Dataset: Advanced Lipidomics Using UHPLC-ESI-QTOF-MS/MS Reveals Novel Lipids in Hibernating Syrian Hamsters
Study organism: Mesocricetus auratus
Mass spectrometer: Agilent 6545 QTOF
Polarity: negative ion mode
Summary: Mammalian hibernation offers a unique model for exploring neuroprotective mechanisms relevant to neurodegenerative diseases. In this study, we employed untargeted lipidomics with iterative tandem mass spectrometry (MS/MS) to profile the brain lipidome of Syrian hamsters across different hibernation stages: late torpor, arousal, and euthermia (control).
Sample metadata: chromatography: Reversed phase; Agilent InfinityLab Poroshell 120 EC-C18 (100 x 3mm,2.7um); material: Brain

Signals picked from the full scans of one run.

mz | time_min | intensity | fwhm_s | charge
626.500 | 4.39 | 5.8e2 | 5 | -
394.329 | 4.39 | 5.8e2 | 9 | -
807.554 | 4.39 | 5.1e2 | 5 | -
507.355 | 4.41 | 1.7e3 | 27 | 1
916.583 | 4.41 | 9.6e2 | 9 | 1
689.556 | 4.41 | 8.0e2 | 8 | -
610.505 | 4.41 | 7.4e2 | 7 | -
796.511 | 4.41 | 7.2e2 | 13 | -
805.512 | 4.41 | 5.5e2 | 12 | -
800.483 | 4.41 | 5.2e2 | 9 | -
407.281 | 4.43 | 3.1e3 | 65 | -
99.925 | 4.43 | 2.4e3 | 19 | -
717.469 | 4.43 | 2.0e3 | 11 | 1
481.323 | 4.43 | 1.5e3 | 23 | -
763.508 | 4.43 | 1.4e3 | 6 | 1
739.497 | 4.43 | 1.1e3 | 9 | -
691.553 | 4.43 | 8.2e2 | 14 | 1
816.532 | 4.43 | 8.2e2 | 10 | 1
809.516 | 4.43 | 8.0e2 | 9 | -
759.480 | 4.43 | 7.7e2 | 13 | 1
790.520 | 4.43 | 7.0e2 | 28 | -
98.939 | 4.43 | 6.9e2 | 75 | -
699.461 | 4.43 | 6.8e2 | 16 | -
783.520 | 4.43 | 6.8e2 | 13 | -
775.476 | 4.43 | 6.5e2 | 12 | 1
868.529 | 4.43 | 6.2e2 | 27 | -
797.508 | 4.43 | 6.1e2 | 17 | -
737.484 | 4.43 | 6.0e2 | 7 | -
132.923 | 4.43 | 6.0e2 | 18 | -
337.204 | 4.43 | 5.8e2 | 12 | -
777.489 | 4.43 | 5.6e2 | 17 | 1
747.498 | 4.43 | 5.6e2 | 12 | -
799.525 | 4.43 | 5.6e2 | 26 | -
722.493 | 4.43 | 5.1e2 | 9 | -
707.508 | 4.45 | 1.8e3 | 7 | 1
101.934 | 4.45 | 1.6e3 | 26 | -
814.522 | 4.45 | 1.6e3 | 26 | -
701.475 | 4.45 | 1.6e3 | 11 | -
543.390 | 4.45 | 1.6e3 | 6 | 1
825.513 | 4.45 | 8.9e2 | 17 | 1
787.517 | 4.45 | 7.9e2 | 7 | -
715.490 | 4.45 | 7.5e2 | 10 | -
765.472 | 4.45 | 7.5e2 | 9 | -
381.316 | 4.45 | 7.5e2 | 7 | -
789.519 | 4.45 | 7.4e2 | 11 | -
608.488 | 4.45 | 6.5e2 | 5 | -
761.491 | 4.45 | 6.3e2 | 13 | -
731.488 | 4.45 | 6.1e2 | 12 | -
810.501 | 4.45 | 6.1e2 | 8 | -
772.512 | 4.45 | 5.8e2 | 19 | -
673.499 | 4.45 | 5.2e2 | 4 | -
127.076 | 4.46 | 5.8e2 | 16 | -
381.246 | 4.46 | 5.5e2 | 30 | -
445.316 | 4.48 | 1.3e3 | 4 | -
822.547 | 4.48 | 1.2e3 | 9 | -
824.508 | 4.48 | 7.6e2 | 30 | -
461.333 | 4.48 | 5.8e2 | 29 | -
671.482 | 4.48 | 4.9e2 | 13 | -
101.060 | 4.50 | 6.2e2 | 12 | -
983.019 | 4.51 | 7.9e2 | 8 | -
521.381 | 4.51 | 5.6e2 | 5 | -
892.584 | 4.51 | 5.1e2 | 14 | -
168.972 | 4.52 | 1.4e3 | 39 | -
846.546 | 4.52 | 8.8e2 | 22 | 1
741.470 | 4.52 | 8.7e2 | 41 | 1
143.991 | 4.52 | 6.7e2 | 12 | -
548.371 | 4.52 | 6.1e2 | 3 | -
116.972 | 4.52 | 5.0e2 | 10 | -
726.477 | 4.52 | 6.7e2 | 4 | -
522.277 | 4.52 | 6.5e2 | 62 | -
725.475 | 4.52 | 6.3e2 | 14 | -
120.040 | 4.52 | 5.7e2 | 13 | -
475.340 | 4.53 | 7.4e2 | 5 | -
142.019 | 4.54 | 5.5e2 | 52 | -
431.337 | 4.56 | 3.3e3 | 4 | 1
823.548 | 4.56 | 6.6e2 | 11 | -
918.597 | 4.56 | 5.5e2 | 9 | -
482.298 | 4.56 | 5.1e2 | 15 | -
567.390 | 4.56 | 4.9e2 | 7 | -
469.352 | 4.57 | 9.1e2 | 6 | 1
792.505 | 4.57 | 7.9e2 | 14 | -
242.176 | 4.57 | 5.1e2 | 20 | -
418.329 | 4.57 | 1.6e3 | 7 | -
806.552 | 4.57 | 1.3e3 | 10 | 1
398.333 | 4.57 | 7.5e2 | 14 | -
703.573 | 4.57 | 7.0e2 | 18 | -
396.316 | 4.57 | 5.7e2 | 76 | -
517.298 | 4.59 | 7.7e2 | 29 | -
657.376 | 4.59 | 6.9e2 | 4 | -
399.326 | 4.59 | 6.9e2 | 4 | -
411.278 | 4.59 | 6.7e2 | 26 | -
543.383 | 4.59 | 2.8e3 | 4 | 1
606.378 | 4.59 | 1.2e3 | 4 | 1
629.398 | 4.59 | 9.7e2 | 4 | -
579.360 | 4.59 | 8.1e2 | 3 | -
117.019 | 4.59 | 5.5e2 | 31 | -
764.506 | 4.59 | 5.0e2 | 4 | -
397.311 | 4.60 | 1.6e3 | 5 | -
369.337 | 4.60 | 1.3e3 | 6 | -
304.047 | 4.60 | 5.1e2 | 8 | -
